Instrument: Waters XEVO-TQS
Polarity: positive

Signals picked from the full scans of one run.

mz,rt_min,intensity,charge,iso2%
111.331,3.76,1.2e7,-,-
111.396,3.76,7.5e6,-,-
126.061,3.76,6.2e6,-,-
126.317,3.76,6.1e6,-,-
222.628,3.76,2.7e6,-,-
85.331,3.76,2.5e6,-,-
134.322,3.76,2.1e6,-,-
198.807,3.76,2.1e6,-,-
221.283,3.76,1.7e6,-,-
131.120,3.79,1.3e7,-,-
131.184,3.79,1.3e7,-,-
131.248,3.79,1.2e7,-,-
131.312,3.79,1.2e7,-,-
130.928,3.79,1.1e7,-,-
130.992,3.79,1.1e7,-,-
130.864,3.79,8.5e6,-,-
127.982,3.79,7.0e6,-,-
87.188,3.79,6.9e6,-,-
128.238,3.79,6.9e6,-,-
87.124,3.79,6.8e6,-,-
84.690,3.79,4.6e6,-,-
128.110,3.79,4.5e6,-,-
85.203,3.79,4.2e6,-,-
127.726,3.79,4.0e6,-,-
128.366,3.79,3.9e6,-,-
128.174,3.79,3.8e6,-,-
223.717,3.79,3.0e6,-,-
177.419,3.79,2.3e6,-,-
233.898,3.79,2.2e6,-,-
235.563,3.79,2.0e6,-,-
199.319,3.79,2.0e6,-,-
130.800,3.82,1.2e7,-,-
86.868,3.82,6.5e6,-,-
193.812,3.82,4.4e6,-,-
129.967,3.82,2.9e6,-,-
121.834,3.82,2.6e6,-,-
293.384,3.82,2.4e6,-,-
129.839,3.82,2.3e6,-,-
178.572,3.82,2.3e6,-,-
128.430,3.82,2.2e6,-,-
146.105,3.82,2.1e6,-,-
295.753,3.86,2.1e6,-,-
125.676,3.89,4.3e6,-,-
121.898,3.89,3.4e6,-,-
194.709,3.89,3.2e6,-,-
224.357,3.89,3.0e6,-,-
194.453,3.89,2.5e6,-,-
128.494,3.89,2.4e6,-,-
179.340,3.89,1.8e6,-,-
114.341,3.93,3.6e6,-,-
150.780,3.93,3.3e6,-,-
150.844,3.93,2.5e6,-,-
239.149,3.93,2.3e6,-,-
150.588,3.93,2.3e6,-,-
180.173,3.93,2.3e6,-,-
150.716,3.93,2.3e6,-,-
179.276,3.93,2.3e6,-,-
149.563,3.93,2.0e6,-,-
292.744,3.96,3.8e6,-,-
223.653,3.96,3.4e6,-,-
222.692,3.96,3.3e6,-,-
101.341,3.96,3.0e6,-,-
239.021,3.96,3.0e6,-,-
138.933,3.96,2.9e6,-,-
223.076,3.96,2.7e6,-,-
198.871,3.96,2.6e6,-,-
139.125,3.96,2.6e6,-,-
234.923,3.96,2.4e6,-,-
163.203,3.96,2.1e6,-,-
223.268,3.96,2.0e6,-,-
56.191,3.96,1.8e6,-,-
221.347,3.96,1.6e6,-,-
86.740,3.99,6.0e6,-,-
223.140,3.99,2.8e6,-,-
121.770,3.99,2.5e6,-,-
166.789,3.99,2.0e6,-,-
227.559,3.99,1.9e6,-,-
110.947,4.03,2.3e7,-,-
110.755,4.03,2.2e7,-,-
111.075,4.03,2.1e7,-,-
110.819,4.03,2.0e7,-,-
110.883,4.03,2.0e7,-,-
111.011,4.03,1.9e7,-,-
110.691,4.03,1.8e7,-,-
111.139,4.03,1.8e7,-,-
110.627,4.03,1.7e7,-,-
111.203,4.03,1.6e7,-,-
111.267,4.03,1.4e7,-,-
111.331,4.03,1.1e7,-,-
110.563,4.03,9.9e6,-,-
111.396,4.03,9.2e6,-,-
113.253,4.03,4.8e6,-,-
221.668,4.03,3.7e6,-,-
127.662,4.03,3.5e6,-,-
151.100,4.03,3.3e6,-,-
176.779,4.03,3.2e6,-,-
199.191,4.03,2.9e6,-,-
178.508,4.03,2.6e6,-,-
217.313,4.03,2.5e6,-,-
234.026,4.03,2.0e6,-,-
217.185,4.03,2.0e6,-,-
112.100,4.06,7.6e6,-,-
111.460,4.06,4.4e6,-,-
112.740,4.06,3.7e6,-,-
111.588,4.06,3.2e6,-,-
168.838,4.06,3.2e6,-,-
130.159,4.06,2.3e6,-,-
55.935,4.06,1.6e6,-,-
112.164,4.10,1.0e7,-,-
112.036,4.10,8.2e6,-,-
111.972,4.10,8.1e6,-,-
111.844,4.10,7.9e6,-,-
84.626,4.10,5.4e6,-,-
85.267,4.10,4.6e6,-,-
111.524,4.10,4.0e6,-,-
112.548,4.10,3.3e6,-,-
216.801,4.10,2.5e6,-,-
148.794,4.13,2.9e6,-,-
109.090,4.13,2.9e6,-,-
176.715,4.13,2.9e6,-,-
182.798,4.13,2.1e6,-,-
97.178,4.13,2.0e6,-,-
69.320,4.13,1.8e6,-,-
182.094,4.16,1.1e7,-,-
182.030,4.16,1.1e7,-,-
181.966,4.16,1.0e7,-,-
182.414,4.16,9.0e6,-,-
87.316,4.16,4.4e6,-,-
182.606,4.16,3.7e6,-,-
217.057,4.16,3.4e6,-,-
68.487,4.16,3.2e6,-,-
220.707,4.16,2.5e6,-,-
129.967,4.16,2.4e6,-,-
236.267,4.16,2.0e6,-,-
146.361,4.16,1.7e6,-,-
182.350,4.20,1.2e7,-,-
130.992,4.20,1.2e7,-,-
182.158,4.20,1.1e7,-,-
130.672,4.20,1.1e7,-,-
181.774,4.20,1.0e7,-,-
182.222,4.20,9.7e6,-,-
182.286,4.20,9.7e6,-,-
181.838,4.20,9.6e6,-,-
181.902,4.20,9.0e6,-,-
181.710,4.20,8.6e6,-,-
130.608,4.20,8.4e6,-,-
182.478,4.20,8.0e6,-,-
130.543,4.20,7.3e6,-,-
181.646,4.20,6.2e6,-,-
182.542,4.20,5.6e6,-,-
87.700,4.20,5.1e6,-,-
112.676,4.20,3.9e6,-,-
149.307,4.20,3.4e6,-,-
100.957,4.20,3.1e6,-,-
100.637,4.20,2.9e6,-,-
222.500,4.20,2.7e6,-,-
183.182,4.20,2.5e6,-,-
84.818,4.23,8.2e6,-,-
85.010,4.23,7.0e6,-,-
86.676,4.23,6.8e6,-,-
87.252,4.23,6.1e6,-,-
84.754,4.23,6.0e6,-,-
86.932,4.23,6.0e6,-,-
117.736,4.23,3.7e6,-,-
198.807,4.23,2.9e6,-,-
113.701,4.23,2.6e6,-,-
182.670,4.23,2.1e6,-,-
183.246,4.23,1.8e6,-,-
98.203,4.27,3.2e6,-,-
127.726,4.27,2.9e6,-,-
152.957,4.27,2.8e6,-,-
101.341,4.27,2.3e6,-,-
117.607,4.27,1.9e6,-,-
112.804,4.30,6.1e6,-,-
113.189,4.30,5.1e6,-,-
177.291,4.30,3.4e6,-,-
141.622,4.30,2.9e6,-,-
149.179,4.30,2.9e6,-,-
112.612,4.30,2.6e6,-,-
142.006,4.30,2.6e6,-,-
295.881,4.30,2.5e6,-,-
148.666,4.30,2.2e6,-,-
216.737,4.30,2.2e6,-,-
129.903,4.30,2.1e6,-,-
111.331,4.33,1.1e7,-,-
110.883,4.33,8.5e6,-,-
111.652,4.33,4.8e6,-,-
295.817,4.33,3.3e6,-,-
156.095,4.33,2.7e6,-,-
198.999,4.33,2.6e6,-,-
155.967,4.33,2.2e6,-,-
199.319,4.33,2.0e6,-,-
112.228,4.37,9.0e6,-,-
111.780,4.37,8.8e6,-,-
126.061,4.37,7.0e6,-,-
111.716,4.37,7.0e6,-,-
125.997,4.37,6.6e6,-,-
125.869,4.37,6.5e6,-,-
112.292,4.37,6.4e6,-,-
125.933,4.37,5.7e6,-,-
125.740,4.37,4.2e6,-,-
121.962,4.37,3.2e6,-,-
125.612,4.37,2.9e6,-,-
122.154,4.37,2.5e6,-,-
295.689,4.37,2.0e6,-,-
128.430,4.40,4.3e6,-,-
122.026,4.40,3.8e6,-,-
134.066,4.40,3.2e6,-,-
234.859,4.40,2.7e6,-,-
238.893,4.40,2.5e6,-,-
198.743,4.40,2.1e6,-,-
223.204,4.40,1.7e6,-,-
87.572,4.44,3.5e6,-,-
134.194,4.44,3.2e6,-,-
134.258,4.44,2.8e6,-,-
220.515,4.44,2.6e6,-,-
113.637,4.44,2.6e6,-,-
149.563,4.44,2.5e6,-,-
223.076,4.44,2.1e6,-,-
134.130,4.47,3.4e6,-,-
133.745,4.47,3.3e6,-,-
220.835,4.47,3.1e6,-,-
97.114,4.47,2.9e6,-,-
183.311,4.47,2.8e6,-,-
133.681,4.47,2.8e6,-,-
453.260,4.47,2.4e6,-,-
453.132,4.47,2.4e6,-,-
87.060,4.47,1.9e6,-,-
114.085,4.50,4.5e6,-,-
118.248,4.50,3.9e6,-,-
177.163,4.50,3.3e6,-,-
453.516,4.50,2.7e6,-,-
128.494,4.50,2.7e6,-,-
453.324,4.50,2.2e6,-,-
453.196,4.57,2.9e6,-,-
55.935,4.57,2.8e6,-,-
113.573,4.57,1.9e6,-,-
227.623,4.57,1.9e6,-,-
177.099,4.61,2.7e6,-,-
176.843,4.61,2.6e6,-,-
133.809,4.61,2.5e6,-,-
150.395,4.64,3.6e6,-,-
147.450,4.64,3.3e6,-,-
221.283,4.64,3.1e6,-,-
453.452,4.64,2.8e6,-,-
234.218,4.64,2.6e6,-,-
134.322,4.64,2.4e6,-,-
117.607,4.64,2.3e6,-,-
161.154,4.67,5.3e6,-,-
221.796,4.67,4.8e6,-,-
217.121,4.67,3.8e6,-,-
194.901,4.67,3.6e6,-,-
221.604,4.67,3.4e6,-,-
194.453,4.67,3.4e6,-,-
148.923,4.67,3.2e6,-,-
161.410,4.67,3.0e6,-,-
222.820,4.67,3.0e6,-,-
165.060,4.71,8.3e6,-,-
164.868,4.71,7.3e6,-,-
165.124,4.71,6.7e6,-,-
160.962,4.71,6.5e6,-,-
164.996,4.71,6.4e6,-,-
164.740,4.71,6.3e6,-,-
164.804,4.71,6.2e6,-,-
161.090,4.71,5.8e6,-,-
165.188,4.71,5.3e6,-,-
160.577,4.71,5.1e6,-,-
161.282,4.71,5.0e6,-,-
160.706,4.71,4.8e6,-,-
161.218,4.71,4.1e6,-,-
161.346,4.71,3.8e6,-,-
222.948,4.71,3.6e6,-,-
221.347,4.71,3.5e6,-,-
170.631,4.71,3.4e6,-,-
223.140,4.71,3.0e6,-,-
178.892,4.71,2.8e6,-,-
180.301,4.71,2.1e6,-,-
226.854,4.74,6.8e6,-,-
220.963,4.74,3.6e6,-,-
221.219,4.74,3.3e6,-,-
55.871,4.74,3.1e6,-,-
220.643,4.74,2.9e6,-,-
148.859,4.74,2.9e6,-,-
146.169,4.74,2.8e6,-,-
145.721,4.74,2.6e6,-,-
234.923,4.74,2.6e6,-,-
234.602,4.74,2.2e6,-,-
252.147,4.74,2.0e6,-,-
311.248,4.78,4.6e6,-,-
149.179,4.78,2.4e6,-,-
129.839,4.78,2.0e6,-,-
278.465,4.81,2.6e6,-,-
179.020,4.81,2.5e6,-,-
145.593,4.81,2.4e6,-,-
234.987,4.81,2.4e6,-,-
179.981,4.84,3.5e6,-,-
217.377,4.84,3.3e6,-,-
148.666,4.84,2.9e6,-,-
221.732,4.88,4.1e6,-,-
195.349,4.88,3.0e6,-,-
293.320,4.88,2.7e6,-,-
238.893,4.88,2.6e6,-,-
69.320,4.88,2.5e6,-,-
222.500,4.88,2.5e6,-,-
131.312,4.91,4.8e6,-,-
101.277,4.91,4.0e6,-,-
178.188,4.95,1.1e7,-,-
194.965,4.95,4.4e6,-,-
194.773,4.95,3.5e6,-,-
178.956,4.95,3.0e6,-,-
194.709,4.95,3.0e6,-,-
166.085,4.95,2.9e6,-,-
279.873,4.98,6.2e6,-,-
117.864,4.98,3.8e6,-,-
237.292,4.98,3.6e6,-,-
146.041,4.98,3.2e6,-,-
239.213,4.98,3.1e6,-,-
145.657,4.98,3.1e6,-,-
101.213,4.98,2.7e6,-,-
69.320,4.98,2.5e6,-,-
177.803,5.01,8.8e6,-,-
224.165,5.01,4.9e6,-,-
101.085,5.01,2.9e6,-,-
55.999,5.01,2.5e6,-,-
56.191,5.01,2.5e6,-,-
220.835,5.01,2.5e6,-,-
134.194,5.01,2.4e6,-,-
464.465,5.05,6.5e6,-,-
239.085,5.05,4.3e6,-,-
178.572,5.05,4.3e6,-,-
464.593,5.05,3.9e6,-,-
337.116,5.05,3.9e6,-,-
179.212,5.05,2.7e6,-,-
278.593,5.08,1.6e7,-,-
464.209,5.08,7.7e6,-,-
464.016,5.08,7.0e6,-,-
464.145,5.08,6.7e6,-,-
464.401,5.08,6.5e6,-,-
464.273,5.08,6.4e6,-,-
464.337,5.08,6.3e6,-,-
464.529,5.08,6.1e6,-,-
128.942,5.08,4.7e6,-,-
463.824,5.08,3.9e6,-,-
165.957,5.08,3.7e6,-,-
179.917,5.08,2.7e6,-,-
238.765,5.11,4.3e6,-,-
114.021,5.11,4.0e6,-,-
128.558,5.11,3.7e6,-,-
193.684,5.11,3.7e6,-,-
216.673,5.11,3.4e6,-,-
235.435,5.11,3.3e6,-,-
199.255,5.11,3.1e6,-,-
113.701,5.11,3.0e6,-,-
133.745,5.11,3.0e6,-,-
251.443,5.11,2.4e6,-,-
508.129,5.15,2.0e7,-,-
508.385,5.15,1.8e7,-,-
509.153,5.15,9.4e6,-,-
280.450,5.15,4.6e6,-,-
280.386,5.15,4.1e6,-,-
295.049,5.15,3.7e6,-,-
237.740,5.15,3.2e6,-,-
236.780,5.15,2.9e6,-,-
145.849,5.15,2.9e6,-,-
223.012,5.15,2.8e6,-,-
238.060,5.15,2.7e6,-,-
237.228,5.15,2.4e6,-,-
222.308,5.18,5.4e6,-,-
295.305,5.18,3.2e6,-,-
113.893,5.18,3.2e6,-,-
117.800,5.18,3.1e6,-,-
238.893,5.18,3.0e6,-,-
295.177,5.18,2.5e6,-,-
113.189,5.18,2.4e6,-,-
552.368,5.22,2.6e7,-,-
552.240,5.22,2.5e7,-,-
552.176,5.22,2.4e7,-,-
552.048,5.22,2.3e7,-,-
552.432,5.22,2.3e7,-,-
552.112,5.22,2.3e7,-,-
552.304,5.22,2.1e7,-,-
551.920,5.22,2.0e7,-,-
551.856,5.22,1.9e7,-,-
552.560,5.22,1.9e7,-,-
552.496,5.22,1.8e7,-,-
551.984,5.22,1.8e7,-,-
236.139,5.22,1.5e7,-,-
553.008,5.22,1.4e7,-,-
552.624,5.22,1.3e7,-,-
552.688,5.22,1.2e7,-,-
553.137,5.22,1.1e7,-,-
553.072,5.22,1.1e7,-,-
552.945,5.22,1.0e7,-,-
552.752,5.22,9.6e6,-,-
553.265,5.22,9.5e6,-,-
553.201,5.22,9.4e6,-,-
553.457,5.22,9.1e6,-,-
236.459,5.22,8.5e6,-,-
553.585,5.22,8.2e6,-,-
145.721,5.22,5.0e6,-,-
